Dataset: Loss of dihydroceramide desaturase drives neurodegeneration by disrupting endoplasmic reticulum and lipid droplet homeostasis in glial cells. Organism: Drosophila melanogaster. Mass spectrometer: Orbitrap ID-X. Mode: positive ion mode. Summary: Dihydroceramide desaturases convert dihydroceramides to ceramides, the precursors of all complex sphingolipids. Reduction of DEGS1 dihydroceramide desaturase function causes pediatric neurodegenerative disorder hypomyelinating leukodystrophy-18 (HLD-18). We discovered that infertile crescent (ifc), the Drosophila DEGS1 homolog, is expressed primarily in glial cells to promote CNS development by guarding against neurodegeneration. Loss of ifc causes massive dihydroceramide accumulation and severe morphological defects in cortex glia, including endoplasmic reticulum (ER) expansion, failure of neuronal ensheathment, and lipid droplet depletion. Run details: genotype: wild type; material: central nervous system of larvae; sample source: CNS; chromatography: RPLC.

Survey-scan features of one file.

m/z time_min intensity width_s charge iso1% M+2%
570.421 2.13 1.0e5 5 1 28 -
263.121 2.13 7.6e4 4 1 19 -
476.264 2.13 6.9e4 7 1 30 -
1145.812 2.13 5.0e4 6 - - -
548.408 2.14 9.7e4 5 - - -
530.348 2.14 6.1e4 9 - - -
962.742 2.14 5.4e4 11 - - -
1144.718 2.14 5.2e4 5 - - -
504.353 2.14 4.8e4 3 - - -
208.181 2.14 4.3e4 3 - - -
376.893 2.14 3.9e4 9 - - -
474.285 2.14 3.1e5 2 1 26 -
318.191 2.14 2.4e5 4 1 12 -
397.201 2.14 2.3e5 4 1 23 -
446.254 2.14 2.0e5 2 1 23 -
277.083 2.14 2.0e5 2 1 14 14
225.207 2.14 1.9e5 2 1 14 -
529.327 2.14 1.9e5 2 1 30 -
668.452 2.14 1.2e5 11 - - -
472.269 2.14 1.1e5 4 - - -
771.903 2.14 9.0e4 8 - - -
323.147 2.14 8.3e4 2 - - -
461.294 2.14 7.8e4 2 - - -
947.866 2.14 7.7e4 9 - - -
388.242 2.14 7.7e4 2 - - -
301.165 2.14 7.6e4 2 - - -
253.239 2.14 7.3e4 3 1 22 -
304.300 2.14 5.8e4 13 1 31 -
504.295 2.14 5.2e4 2 - - -
446.305 2.14 5.1e4 2 - - -
419.219 2.14 4.8e4 2 - - -
486.266 2.14 4.1e4 3 - - -
288.290 2.15 2.2e5 5 1 14 -
437.194 2.15 2.1e5 5 1 31 -
295.118 2.15 2.1e5 3 1 11 -
846.442 2.15 1.7e5 3 1 55 16
461.291 2.15 1.0e5 2 - - -
343.296 2.15 5.9e4 3 - - -
814.773 2.15 5.8e4 13 - - -
486.285 2.15 5.8e4 4 1 32 -
221.111 2.15 5.1e4 3 - - -
990.736 2.15 4.5e4 12 - - -
544.363 2.15 4.4e4 2 - - -
203.086 2.16 1.4e5 9 1 19 -
198.953 2.18 6.5e4 11 - - -
270.316 2.19 9.9e4 4 1 18 -
415.230 2.19 6.9e4 5 - - -
460.289 2.20 8.7e4 3 - - -
558.421 2.20 5.6e4 4 - - -
301.285 2.20 4.7e4 4 1 18 -
214.253 2.21 7.8e4 5 - - -
463.246 2.21 3.9e4 4 - - -
687.996 2.23 4.6e4 5 - - -
367.105 2.23 3.9e4 5 1 26 -
250.119 2.24 2.8e5 4 1 12 -
472.291 2.24 1.1e5 4 1 30 -
709.508 2.24 5.3e4 4 2 78 -
552.330 2.24 4.7e4 4 1 34 -
507.272 2.24 1.5e5 5 1 27 5
529.254 2.25 7.1e4 4 1 29 -
353.189 2.25 6.2e4 5 1 21 -
596.356 2.27 1.6e5 4 1 29 5
617.306 2.28 2.4e5 4 1 38 8
573.280 2.28 1.9e5 4 1 24 -
920.534 2.28 1.3e5 3 1 38 14
643.469 2.28 9.3e4 5 2 76 -
860.513 2.28 8.4e4 5 - - -
687.495 2.28 6.6e4 5 - - -
665.482 2.28 6.6e4 6 2 79 -
793.411 2.28 6.2e4 5 1 34 -
577.429 2.28 4.7e4 5 2 65 -
555.416 2.28 4.2e4 5 1 33 -
661.332 2.28 2.3e5 4 1 30 9
876.508 2.28 2.3e5 4 1 50 15
816.487 2.28 1.7e5 5 1 45 11
705.359 2.28 1.4e5 5 - - -
621.455 2.28 7.4e4 4 2 73 -
599.442 2.28 6.4e4 5 2 78 -
815.455 2.29 5.2e4 5 1 37 -
771.429 2.31 1.6e5 5 1 47 12
749.385 2.31 8.3e4 5 1 37 -
706.362 2.31 5.1e4 5 - - -
387.193 2.33 3.0e5 4 1 24 -
474.298 2.34 1.3e5 4 1 28 -
488.314 2.34 1.1e5 5 1 33 -
281.111 2.38 4.7e4 7 1 17 -
437.194 2.38 4.2e4 8 1 28 -
502.316 2.38 2.7e5 6 1 33 6
488.301 2.38 1.1e5 5 1 30 -
516.332 2.40 9.5e4 6 1 30 -
616.463 2.40 6.2e4 9 1 47 -
304.285 2.40 1.5e5 5 1 22 -
462.276 2.40 7.9e4 6 1 11 -
353.107 2.40 4.1e4 6 1 21 -
544.327 2.43 6.6e4 4 1 36 -
304.300 2.44 2.1e5 5 1 22 -
502.280 2.44 9.1e4 4 1 31 -
574.301 2.44 3.8e4 4 1 32 -
230.248 2.45 4.4e4 6 1 19 -
356.316 2.45 4.2e4 4 1 25 -
716.516 2.46 4.3e4 5 2 85 -
694.502 2.47 5.6e4 5 2 65 -
672.489 2.49 7.0e4 6 2 67 -
650.476 2.50 5.9e4 7 2 67 -
424.327 2.50 4.8e4 4 1 27 -
606.450 2.51 5.2e4 5 1 23 -
628.463 2.51 4.9e4 7 2 75 -
1179.762 2.56 4.5e4 6 1 62 30
590.385 2.56 1.4e5 7 2 77 -
526.359 2.57 3.0e5 4 1 25 5
554.390 2.58 7.9e4 4 1 30 -
674.505 2.63 4.0e4 6 1 39 -
482.332 2.65 5.6e4 5 1 30 -
265.079 2.68 7.0e4 6 1 14 -
540.374 2.71 3.1e5 4 1 27 5
256.300 2.71 1.8e5 5 1 15 -
568.406 2.71 7.2e4 5 1 28 -
331.217 2.71 5.8e4 4 1 29 -
723.523 2.71 4.1e4 6 - - -
679.497 2.75 4.8e4 7 2 71 -
657.484 2.75 4.6e4 6 2 74 -
701.510 2.75 4.4e4 7 2 91 -
339.153 2.76 5.1e4 6 - - -
482.369 2.79 5.8e4 6 1 30 -
313.083 2.80 5.3e4 7 1 24 -
496.348 2.81 4.9e4 4 1 26 -
476.277 2.82 3.9e4 5 1 24 -
372.311 2.83 1.6e5 5 - - -
266.150 2.83 6.6e4 5 1 16 -
298.347 2.84 1.6e5 5 1 24 -
724.966 2.85 1.2e5 23 2 91 -
442.259 2.85 2.1e5 4 1 30 4
483.647 2.85 1.0e5 19 3 75 -
470.290 2.85 7.8e4 4 1 34 -
397.201 2.85 5.8e4 4 1 21 -
484.306 2.87 2.5e5 4 1 31 4
498.322 2.87 9.1e4 4 1 27 -
478.322 2.88 1.2e5 5 1 35 8
433.178 2.91 2.2e5 5 1 24 31
520.283 2.91 2.3e5 5 1 33 32
506.267 2.91 1.0e5 5 1 31 28
534.298 2.91 5.8e4 5 1 34 29
725.970 2.94 5.6e4 19 - - -
580.272 2.94 9.3e4 4 1 25 -
561.380 2.96 5.9e4 4 2 54 -
539.367 3.00 1.0e5 4 2 54 -
494.324 3.00 5.5e4 5 1 22 -
476.277 3.00 5.2e4 5 1 28 -
1060.699 3.00 4.7e4 5 1 71 21
704.516 3.01 4.7e4 9 - - -
369.084 3.02 4.6e4 5 1 18 -
1016.672 3.03 1.6e5 4 1 52 16
766.495 3.03 1.0e5 5 - - -
660.489 3.03 7.2e4 12 1 31 -
752.544 3.03 4.3e4 4 2 51 -
517.353 3.04 1.7e5 4 2 62 -
722.469 3.06 1.3e5 6 1 42 12
495.340 3.07 2.4e5 5 2 54 -
972.646 3.07 2.3e5 5 1 60 18
678.442 3.09 2.1e5 6 - - -
706.474 3.11 4.4e4 6 1 46 -
679.446 3.12 8.0e4 6 1 24 -
616.463 3.12 7.2e4 13 - - -
956.651 3.12 6.9e4 5 1 57 20
540.411 3.12 6.3e4 7 1 33 -
662.448 3.14 1.2e5 5 1 41 10
572.437 3.14 1.1e5 10 1 31 8
810.521 3.14 5.5e4 6 1 50 -
905.523 3.14 3.9e4 5 1 48 -
912.625 3.16 1.7e5 5 1 54 19
451.314 3.16 1.7e5 5 2 52 -
390.322 3.16 4.9e4 4 1 20 -
767.498 3.16 3.8e4 6 - - -
618.421 3.17 2.1e5 5 1 36 7
595.345 3.17 4.1e4 5 1 32 -
528.411 3.19 1.9e5 6 1 27 7
551.319 3.19 1.3e5 3 1 27 -
305.168 3.19 1.0e5 5 - - -
861.497 3.19 9.7e4 4 1 46 14
845.523 3.19 7.2e4 4 1 42 -
567.293 3.19 6.0e4 4 1 44 -
484.385 3.22 1.5e5 10 1 28 -
494.324 3.22 1.2e5 5 1 30 -
750.500 3.22 3.9e4 5 - - -
507.293 3.22 1.2e5 5 1 31 -
817.471 3.25 1.4e5 4 1 44 14
801.497 3.25 1.0e5 4 1 42 11
458.311 3.26 2.9e5 5 1 27 3
463.267 3.26 9.0e4 5 1 29 -
512.416 3.26 6.1e4 11 1 33 -
528.390 3.26 4.6e4 5 1 26 -
774.448 3.28 8.7e4 5 1 27 10
757.471 3.31 1.4e5 5 1 49 13
779.526 3.31 4.1e4 5 - - -
398.290 3.31 2.6e5 4 - - -
773.445 3.31 2.2e5 5 - - -
738.527 3.31 2.1e5 5 - - -
730.422 3.31 1.9e5 4 - - -
424.363 3.31 1.6e5 6 - - -
440.358 3.31 1.5e5 10 1 23 8
